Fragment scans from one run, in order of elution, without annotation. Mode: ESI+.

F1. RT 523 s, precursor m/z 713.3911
>50%: [713.391]
15-50%: [194.976]
4-15%: [198.946, 711.375]
<4%: [95.042, 124.050, 135.080, 137.020, 163.983, 181.048, 183.034, 223.075, 270.968, 271.972, 273.164, 293.115, 311.132, 323.133, 345.008, 405.196, 446.335, 479.224, 521.451, 522.454, 543.442, 549.487, 710.605, 711.608]

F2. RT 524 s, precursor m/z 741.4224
>50%: [741.423]
15-50%: [194.978, 198.948, 738.440, 739.441]
<4%: [120.926, 146.946, 165.022, 176.964, 199.952, 216.962, 270.965, 299.186, 409.164, 435.180, 436.185, 437.192, 462.222, 488.240, 549.486, 565.121, 575.497, 579.138, 664.400, 685.363, 705.291, 737.438, 738.620]

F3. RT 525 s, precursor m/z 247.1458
>50%: [124.050]
15-50%: [148.054]
4-15%: [83.017, 107.019, 125.054, 164.889, 189.087]
<4%: [149.054, 150.055, 165.081]

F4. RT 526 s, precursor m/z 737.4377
>50%: [198.948, 737.438]
4-15%: [186.967, 216.962, 254.963, 268.979, 409.169, 487.240, 509.219, 735.419]
<4%: [104.949, 172.952, 176.959, 193.054, 199.950, 246.932, 269.985, 273.160, 299.182, 345.011, 413.201, 437.203, 461.220, 483.206, 484.204, 488.242, 663.401, 734.470]

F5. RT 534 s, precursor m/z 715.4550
>50%: [194.976]
4-15%: [184.045, 195.980, 521.452, 522.459, 543.434, 713.392, 715.456]
<4%: [109.061, 176.962, 254.959, 311.242, 493.418, 523.455, 544.439, 545.449, 547.464]

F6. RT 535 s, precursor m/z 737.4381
>50%: [198.949, 737.439]
4-15%: [146.949, 184.046, 194.977, 216.958, 409.165, 487.236, 509.224, 547.471, 549.486, 663.410]
<4%: [124.904, 163.977, 199.954, 254.963, 273.162, 285.223, 299.183, 311.245, 425.165, 435.189, 461.224, 548.474, 550.513, 719.413, 735.410, 735.474]

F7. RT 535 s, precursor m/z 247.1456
>50%: [124.050]
15-50%: [148.055]
4-15%: [107.022, 125.050, 189.083]

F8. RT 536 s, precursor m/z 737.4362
>50%: [198.948, 737.438]
15-50%: [194.976, 549.489]
4-15%: [176.961, 184.046, 216.960, 237.199, 285.223, 295.135, 311.241, 409.159, 429.196, 435.185, 437.199, 483.203, 487.241, 509.221, 547.467, 548.475, 550.485]
<4%: [109.059, 124.895, 239.216, 273.158, 431.209, 529.244, 546.479]

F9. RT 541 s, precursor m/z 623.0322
>50%: [540.003, 623.033]
15-50%: [393.960, 455.980, 475.987, 477.984, 558.014]
4-15%: [269.917, 289.927, 331.941, 333.935, 351.949, 353.943, 373.955, 413.969, 415.964, 457.976, 541.005]

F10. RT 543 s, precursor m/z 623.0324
>50%: [540.003, 623.032]
15-50%: [393.961, 455.980, 475.988, 477.984, 558.014]
4-15%: [289.926, 331.940, 333.935, 351.946, 353.943, 413.968, 415.965, 457.976, 541.004]
<4%: [311.930, 478.980]

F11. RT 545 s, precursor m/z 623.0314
>50%: [540.002, 623.033]
15-50%: [393.960, 455.981, 475.987, 477.983, 558.013]
4-15%: [289.926, 331.940, 351.947, 413.968, 415.963, 457.974, 478.984, 541.006]
<4%: [287.931, 291.921, 352.932, 395.956]

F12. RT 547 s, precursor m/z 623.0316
>50%: [540.003, 623.031]
15-50%: [393.960, 455.980, 475.987, 477.983, 558.014]
4-15%: [269.917, 289.926, 331.939, 351.946, 353.941, 413.967, 415.963, 457.978, 478.982, 541.007, 559.016]
<4%: [125.954, 287.931, 291.921, 311.934, 373.954]

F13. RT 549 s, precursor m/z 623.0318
>50%: [540.002, 623.032]
15-50%: [393.961, 455.981, 475.988, 477.983, 558.014]
4-15%: [289.925, 290.909, 291.921, 331.940, 351.947, 353.941, 413.968, 415.963, 457.976, 478.979, 541.006]
<4%: [125.954, 269.919, 287.930, 395.957]

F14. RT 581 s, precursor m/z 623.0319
>50%: [540.003, 623.032]
15-50%: [393.960, 455.981, 475.988, 477.984, 558.016]
4-15%: [269.919, 289.927, 331.940, 351.947, 353.944, 413.970, 415.963, 457.979, 478.984, 541.005, 559.019]
<4%: [287.930, 329.944, 391.965]

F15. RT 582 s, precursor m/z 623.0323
>50%: [540.003, 623.033]
15-50%: [393.960, 455.981, 475.988, 477.983, 558.015]
4-15%: [289.926, 331.938, 351.948, 353.943, 413.967, 415.963, 457.977, 541.006, 559.019]
<4%: [291.921]

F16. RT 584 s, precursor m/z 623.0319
>50%: [540.003, 623.032]
15-50%: [393.960, 455.981, 475.987, 477.983, 558.014]
4-15%: [289.926, 331.939, 351.947, 413.968, 415.964, 457.976, 541.006, 559.017]
<4%: [125.954]

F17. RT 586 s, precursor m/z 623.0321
>50%: [540.003, 623.032]
15-50%: [393.961, 455.980, 475.988, 477.984, 558.015]
4-15%: [289.926, 331.941, 351.948, 373.955, 413.969, 415.964, 457.978, 541.006]
<4%: [287.930, 353.943, 559.018]

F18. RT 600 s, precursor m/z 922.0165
>50%: [922.018]
<4%: [789.990]

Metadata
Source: Pseudo-nitzschia multistriata
Mass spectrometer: impact HD
Material: cells (endometabolome)
Title: Pseudo-nitzschia multistriata
Accession: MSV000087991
